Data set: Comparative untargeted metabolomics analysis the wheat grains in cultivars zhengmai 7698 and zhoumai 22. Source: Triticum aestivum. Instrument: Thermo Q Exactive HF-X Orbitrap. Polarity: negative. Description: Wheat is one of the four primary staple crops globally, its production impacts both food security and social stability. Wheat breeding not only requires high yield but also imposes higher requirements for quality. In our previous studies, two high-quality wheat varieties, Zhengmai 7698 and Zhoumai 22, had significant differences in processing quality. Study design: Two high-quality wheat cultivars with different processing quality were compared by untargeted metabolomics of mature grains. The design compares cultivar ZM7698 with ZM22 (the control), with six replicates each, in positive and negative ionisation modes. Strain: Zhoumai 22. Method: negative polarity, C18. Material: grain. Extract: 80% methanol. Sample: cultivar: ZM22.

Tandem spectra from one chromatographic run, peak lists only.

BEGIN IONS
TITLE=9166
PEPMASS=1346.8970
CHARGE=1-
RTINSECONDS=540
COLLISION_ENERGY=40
216.1960 14
216.2192 34
216.2390 38
216.2591 18
279.2324 34
300.9400 14
300.9920 100
301.0427 19
504.3123 14
714.5079 19
714.6891 11
767.5474 13
897.1308 12
END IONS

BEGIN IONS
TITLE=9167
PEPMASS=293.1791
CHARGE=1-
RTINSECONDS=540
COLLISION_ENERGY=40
96.9589 65
293.1792 100
END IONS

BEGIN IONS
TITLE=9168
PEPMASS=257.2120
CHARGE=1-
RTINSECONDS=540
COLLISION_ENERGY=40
209.1910 4
211.2062 55
216.1017 4
257.2120 100
END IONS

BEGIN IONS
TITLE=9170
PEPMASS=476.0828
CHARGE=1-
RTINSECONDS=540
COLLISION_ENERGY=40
78.9578 100
96.9684 9
152.9949 20
171.0055 19
213.9345 5
213.9613 9
279.2326 36
300.9931 4
END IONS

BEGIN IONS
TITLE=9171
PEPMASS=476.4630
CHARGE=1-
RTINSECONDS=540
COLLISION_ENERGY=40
52.9188 5
78.9579 100
96.9686 10
152.9950 25
171.0057 30
196.0372 4
279.2330 50
END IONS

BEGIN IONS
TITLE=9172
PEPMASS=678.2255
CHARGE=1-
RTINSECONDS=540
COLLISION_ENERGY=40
78.9585 18
104.9071 9
152.9969 35
169.8669 9
213.7759 12
300.9922 100
542.2553 10
610.2473 26
END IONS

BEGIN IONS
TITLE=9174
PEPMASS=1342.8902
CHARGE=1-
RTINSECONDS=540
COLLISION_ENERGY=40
246.2682 18
279.2325 36
300.9311 22
300.9915 100
301.0486 28
301.1024 14
371.8979 20
748.0469 19
766.5375 31
END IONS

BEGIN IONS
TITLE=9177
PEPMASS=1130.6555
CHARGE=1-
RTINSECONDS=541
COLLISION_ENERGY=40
78.9588 31
247.2352 29
279.2343 44
301.0084 54
423.4548 33
476.2850 100
END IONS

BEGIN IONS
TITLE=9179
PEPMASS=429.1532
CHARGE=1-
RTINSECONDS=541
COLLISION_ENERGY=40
89.0239 5
96.9589 37
157.0126 5
293.1793 100
301.0022 7
361.1669 19
END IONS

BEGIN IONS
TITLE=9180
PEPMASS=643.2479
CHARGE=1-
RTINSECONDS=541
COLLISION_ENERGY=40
76.9446 16
95.8615 15
97.0592 14
129.9809 16
241.8991 18
279.2324 73
300.9861 100
305.0695 19
347.7921 17
507.2806 71
END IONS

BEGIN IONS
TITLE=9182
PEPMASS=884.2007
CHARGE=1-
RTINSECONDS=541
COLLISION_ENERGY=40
267.9582 28
300.9738 100
301.0166 51
376.2682 33
584.0979 32
END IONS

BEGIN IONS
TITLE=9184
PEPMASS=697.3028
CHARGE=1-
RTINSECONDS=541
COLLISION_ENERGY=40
52.9855 15
120.0093 15
208.8664 20
280.1246 17
284.0582 16
297.7312 19
300.9937 100
438.2345 17
474.1317 19
520.6556 17
END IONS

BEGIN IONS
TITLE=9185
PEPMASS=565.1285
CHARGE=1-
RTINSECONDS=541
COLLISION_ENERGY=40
78.9586 6
96.9590 16
279.2328 65
280.2364 100
293.1794 48
300.9976 5
361.1667 24
504.3062 10
505.3130 90
END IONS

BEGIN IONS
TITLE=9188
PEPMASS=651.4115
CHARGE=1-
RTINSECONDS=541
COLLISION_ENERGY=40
71.9424 7
174.9573 14
215.0108 100
300.9934 24
END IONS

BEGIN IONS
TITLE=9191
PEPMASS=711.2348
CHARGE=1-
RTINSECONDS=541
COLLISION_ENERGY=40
79.9825 25
228.1398 26
279.2363 97
300.9737 94
301.0151 70
507.2826 100
END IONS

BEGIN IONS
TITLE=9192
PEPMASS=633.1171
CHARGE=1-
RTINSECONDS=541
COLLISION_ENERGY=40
112.9859 66
146.0937 16
185.1256 19
193.9659 17
219.2114 18
293.1840 72
301.0067 100
361.1706 36
575.1432 18
END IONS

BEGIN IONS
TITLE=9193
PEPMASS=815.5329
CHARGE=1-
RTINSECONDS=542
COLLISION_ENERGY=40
60.9451 15
132.9459 14
213.9185 28
213.9423 78
213.9623 100
213.9834 43
214.0104 23
299.2057 43
300.9784 82
301.0244 29
710.8209 19
END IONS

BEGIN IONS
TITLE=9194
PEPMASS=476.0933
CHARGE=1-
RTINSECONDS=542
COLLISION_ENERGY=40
78.9579 100
96.9684 8
152.9949 25
171.0056 30
279.2330 37
END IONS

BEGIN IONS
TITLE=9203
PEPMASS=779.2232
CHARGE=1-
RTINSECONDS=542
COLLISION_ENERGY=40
277.0526 18
279.2336 22
294.8560 19
300.9696 100
301.0128 89
711.7426 50
END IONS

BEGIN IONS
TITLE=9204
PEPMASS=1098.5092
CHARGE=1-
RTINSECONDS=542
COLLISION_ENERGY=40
112.9852 18
198.0214 9
300.9810 100
301.0231 12
533.2327 9
582.0667 9
590.0037 9
715.0343 33
END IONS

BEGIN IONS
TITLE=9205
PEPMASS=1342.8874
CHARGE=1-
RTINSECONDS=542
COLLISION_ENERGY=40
279.2337 15
300.9959 100
673.0315 10
711.5085 10
711.6348 32
840.5621 11
840.9006 11
END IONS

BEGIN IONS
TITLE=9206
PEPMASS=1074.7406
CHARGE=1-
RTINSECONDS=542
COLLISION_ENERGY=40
96.9588 52
205.0949 5
224.9827 5
243.0683 4
293.1791 100
300.9710 18
301.0150 14
710.1986 12
END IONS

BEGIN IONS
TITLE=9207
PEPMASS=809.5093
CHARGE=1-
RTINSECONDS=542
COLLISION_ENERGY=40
59.9647 44
143.8364 43
158.9747 41
293.1850 66
300.9624 100
301.0215 86
301.0782 43
423.4261 46
545.1311 47
647.1238 43
710.1519 44
END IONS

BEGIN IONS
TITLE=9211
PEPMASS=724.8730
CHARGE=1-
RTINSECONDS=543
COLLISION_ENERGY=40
112.9853 35
199.0093 21
212.1619 20
222.1903 17
279.2382 24
300.9816 100
705.6992 20
710.9401 36
END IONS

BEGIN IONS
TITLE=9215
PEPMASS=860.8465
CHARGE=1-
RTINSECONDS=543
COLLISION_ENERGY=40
78.9586 9
135.0553 8
240.9021 9
279.2347 8
300.9840 100
713.9028 30
794.5176 9
END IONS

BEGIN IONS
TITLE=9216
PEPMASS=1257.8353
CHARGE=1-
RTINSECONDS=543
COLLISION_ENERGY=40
137.8208 10
215.7683 100
279.2332 44
300.9750 18
301.0073 14
393.7147 9
458.2258 10
476.2793 87
533.1970 10
686.7621 11
END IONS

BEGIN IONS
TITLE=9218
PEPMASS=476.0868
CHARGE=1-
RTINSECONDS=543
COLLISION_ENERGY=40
52.9192 4
78.9579 100
96.9683 9
152.9950 21
171.0056 25
213.9621 5
279.2330 30
END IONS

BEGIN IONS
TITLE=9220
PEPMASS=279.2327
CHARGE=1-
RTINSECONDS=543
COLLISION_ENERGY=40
261.2268 1
279.2329 100
END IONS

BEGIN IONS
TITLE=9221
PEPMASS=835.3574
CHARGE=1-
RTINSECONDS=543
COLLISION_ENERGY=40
108.6778 22
113.3929 21
117.5305 24
155.9640 20
219.7375 100
300.9929 42
END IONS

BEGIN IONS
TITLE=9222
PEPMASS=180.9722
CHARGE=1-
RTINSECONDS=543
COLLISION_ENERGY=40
112.9845 100
END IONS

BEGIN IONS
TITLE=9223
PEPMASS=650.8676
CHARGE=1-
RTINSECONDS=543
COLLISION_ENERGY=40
52.1015 18
62.4942 29
88.1897 15
160.7751 17
174.9561 37
176.6044 16
222.3863 18
223.6379 16
284.6028 20
300.9800 100
END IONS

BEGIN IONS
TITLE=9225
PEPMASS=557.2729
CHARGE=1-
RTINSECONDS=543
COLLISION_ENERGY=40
78.9578 29
96.9694 7
127.0504 6
148.9565 26
152.9951 38
182.0398 5
241.0152 16
241.2177 58
284.9348 9
293.1829 7
300.9860 48
465.4599 5
557.2732 100
END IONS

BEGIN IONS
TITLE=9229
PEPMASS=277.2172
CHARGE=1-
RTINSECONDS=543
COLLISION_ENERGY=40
117.8610 2
137.9904 2
140.9963 3
146.0835 2
190.9930 2
192.8866 2
192.9907 6
209.0046 3
216.9919 4
228.9911 4
236.9976 2
256.9847 3
273.9439 2
277.2172 100
END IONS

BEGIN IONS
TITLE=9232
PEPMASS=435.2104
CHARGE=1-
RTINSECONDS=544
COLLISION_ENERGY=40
78.9584 2
152.9962 2
167.0872 12
205.1593 6
229.0473 1
299.2064 3
300.9668 2
301.0066 2
367.1959 4
414.9998 1
419.1799 6
435.2104 100
END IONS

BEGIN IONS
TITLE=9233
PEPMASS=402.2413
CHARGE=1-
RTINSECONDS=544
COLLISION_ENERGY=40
78.9579 100
96.9685 16
214.8583 5
214.8851 5
402.2417 62
END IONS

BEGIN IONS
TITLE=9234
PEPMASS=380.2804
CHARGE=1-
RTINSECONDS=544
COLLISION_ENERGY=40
68.9140 4
74.0235 89
146.9619 12
147.9639 7
159.1463 5
174.9556 23
175.9592 23
243.9484 4
290.2533 8
292.2654 5
300.9945 20
318.2432 25
336.2542 80
380.2805 100
END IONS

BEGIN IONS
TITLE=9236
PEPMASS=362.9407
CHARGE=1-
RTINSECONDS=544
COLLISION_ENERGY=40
96.9589 60
98.9557 18
98.9630 5
114.9878 12
130.9826 27
158.9775 64
226.9662 26
227.2030 6
293.1812 12
294.1825 100
295.1828 51
295.2316 24
300.9698 15
301.0134 14
343.0039 5
345.2475 8
END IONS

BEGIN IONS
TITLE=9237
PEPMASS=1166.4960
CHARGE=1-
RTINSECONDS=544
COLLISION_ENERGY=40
112.9855 47
216.2676 16
262.9364 17
300.9688 82
301.0123 100
333.8967 20
486.0212 17
513.3456 22
713.2581 56
END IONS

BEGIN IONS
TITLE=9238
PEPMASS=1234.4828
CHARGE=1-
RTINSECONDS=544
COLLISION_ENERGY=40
112.9841 37
126.0969 21
248.9595 25
300.9617 35
301.0046 100
494.1560 23
506.0949 15
709.0078 17
710.0284 34
END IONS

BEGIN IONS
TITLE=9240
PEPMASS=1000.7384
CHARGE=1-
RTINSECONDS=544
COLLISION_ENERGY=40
82.1099 13
85.8696 14
117.8429 16
155.0638 12
155.9195 13
187.9646 13
279.2328 100
300.9827 65
780.2651 12
1000.7443 59
END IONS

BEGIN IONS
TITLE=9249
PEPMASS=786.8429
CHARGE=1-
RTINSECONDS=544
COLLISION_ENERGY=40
55.9039 20
300.9645 34
301.0065 100
351.2034 20
505.3571 21
710.5126 27
710.6391 40
773.7300 19
END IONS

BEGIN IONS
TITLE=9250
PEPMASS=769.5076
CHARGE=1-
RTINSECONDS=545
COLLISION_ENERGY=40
78.9584 21
152.9962 7
168.0413 6
279.2331 100
280.2368 58
281.2481 79
282.2519 52
300.9792 15
363.0917 6
415.8074 6
526.5922 6
586.8870 6
END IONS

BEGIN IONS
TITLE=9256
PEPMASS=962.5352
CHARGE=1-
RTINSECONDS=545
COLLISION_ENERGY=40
112.9845 92
128.0211 22
215.9539 88
215.9809 100
280.1333 19
300.9751 40
301.0085 38
830.2991 21
END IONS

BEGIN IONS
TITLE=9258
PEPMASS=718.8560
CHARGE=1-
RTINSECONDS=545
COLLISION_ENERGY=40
71.0376 22
282.2532 29
300.9626 43
301.0048 100
END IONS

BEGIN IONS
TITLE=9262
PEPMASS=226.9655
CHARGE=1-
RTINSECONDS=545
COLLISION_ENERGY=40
86.9935 9
102.9873 14
114.9875 17
130.9826 77
140.9956 4
142.9932 9
158.9777 100
163.0001 10
178.9942 9
181.0730 5
206.9895 9
217.8987 5
END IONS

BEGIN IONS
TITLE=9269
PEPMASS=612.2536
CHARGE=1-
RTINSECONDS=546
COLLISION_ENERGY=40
66.9778 10
70.0480 11
78.9586 50
152.9955 19
158.1948 12
171.0086 13
195.2492 11
249.0790 14
279.2375 41
300.9689 44
301.0128 47
476.2780 100
END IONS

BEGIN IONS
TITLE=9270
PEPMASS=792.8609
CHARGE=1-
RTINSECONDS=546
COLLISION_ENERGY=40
112.9596 16
230.0770 15
300.9815 100
410.1973 18
469.8442 19
711.0864 30
END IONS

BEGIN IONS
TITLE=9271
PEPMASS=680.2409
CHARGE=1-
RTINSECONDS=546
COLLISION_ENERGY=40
63.0236 20
78.9582 43
165.0870 23
215.8395 94
215.8665 100
273.9151 25
300.9891 53
476.2764 88
527.4982 21
END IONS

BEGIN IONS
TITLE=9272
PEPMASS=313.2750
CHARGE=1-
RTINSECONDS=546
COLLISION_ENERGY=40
74.9898 1
84.0425 1
91.0208 5
123.9527 1
140.9951 1
174.9573 1
176.9610 1
252.9911 2
264.9867 1
267.2728 3
271.8076 1
272.9976 2
293.0066 1
295.2654 1
300.9727 3
313.2747 100
END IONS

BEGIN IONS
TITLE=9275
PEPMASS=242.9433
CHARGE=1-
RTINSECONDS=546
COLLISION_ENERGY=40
118.9652 15
146.9602 69
160.9762 4
174.9554 100
END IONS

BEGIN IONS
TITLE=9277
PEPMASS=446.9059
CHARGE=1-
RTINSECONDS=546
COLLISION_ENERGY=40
118.9661 4
146.9602 42
174.9554 100
213.8574 20
242.9434 46
300.9991 6
310.9350 6
END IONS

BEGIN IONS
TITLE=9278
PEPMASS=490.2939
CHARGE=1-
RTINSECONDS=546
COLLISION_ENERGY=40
78.9578 26
152.9964 5
154.0277 4
210.0553 7
214.9421 35
279.2328 100
280.2403 5
301.0052 7
490.2944 69
END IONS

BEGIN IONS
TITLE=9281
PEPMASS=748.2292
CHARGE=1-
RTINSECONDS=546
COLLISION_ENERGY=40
138.9392 24
279.2382 26
281.2514 26
300.9790 100
376.8413 24
476.2871 23
655.5640 23
682.2043 26
END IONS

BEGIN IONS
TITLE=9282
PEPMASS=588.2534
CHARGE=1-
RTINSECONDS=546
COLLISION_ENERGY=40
78.9585 18
112.9846 49
174.1476 6
179.9382 7
214.2151 68
214.2413 34
248.9641 29
255.2331 100
300.9709 14
301.0082 10
303.2390 29
316.9530 17
452.2789 68
520.2756 26
528.3111 64
END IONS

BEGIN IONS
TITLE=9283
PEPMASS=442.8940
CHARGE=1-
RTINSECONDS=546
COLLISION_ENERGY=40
51.9501 5
60.9879 5
68.9862 5
102.9557 100
111.1352 5
112.9855 24
131.8307 5
170.9453 17
214.0751 49
214.1016 40
238.9315 47
247.0046 6
279.2353 13
287.9943 6
301.0057 19
306.9213 9
END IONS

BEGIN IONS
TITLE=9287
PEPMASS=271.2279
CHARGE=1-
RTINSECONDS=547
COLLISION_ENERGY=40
59.0126 73
271.2278 100
END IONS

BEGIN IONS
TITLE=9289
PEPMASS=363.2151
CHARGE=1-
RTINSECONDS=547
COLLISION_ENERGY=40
98.9558 6
114.9876 11
130.9825 23
141.1292 7
158.9777 51
226.9660 23
249.2226 9
295.1851 15
295.2278 100
300.9750 9
345.2451 11
363.2173 14
END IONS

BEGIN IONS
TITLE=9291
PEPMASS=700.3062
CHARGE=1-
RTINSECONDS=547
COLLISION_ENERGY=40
112.9859 53
259.9276 13
300.9947 100
590.3480 18
END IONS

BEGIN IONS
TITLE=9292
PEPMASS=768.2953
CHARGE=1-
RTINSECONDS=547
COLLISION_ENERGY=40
78.9579 15
168.0448 5
279.2329 100
280.2362 43
281.2481 62
300.9748 9
504.3132 4
END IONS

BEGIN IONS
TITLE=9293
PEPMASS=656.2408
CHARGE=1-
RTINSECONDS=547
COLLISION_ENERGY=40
112.9848 60
255.2350 57
300.9719 100
301.0151 77
452.2795 33
END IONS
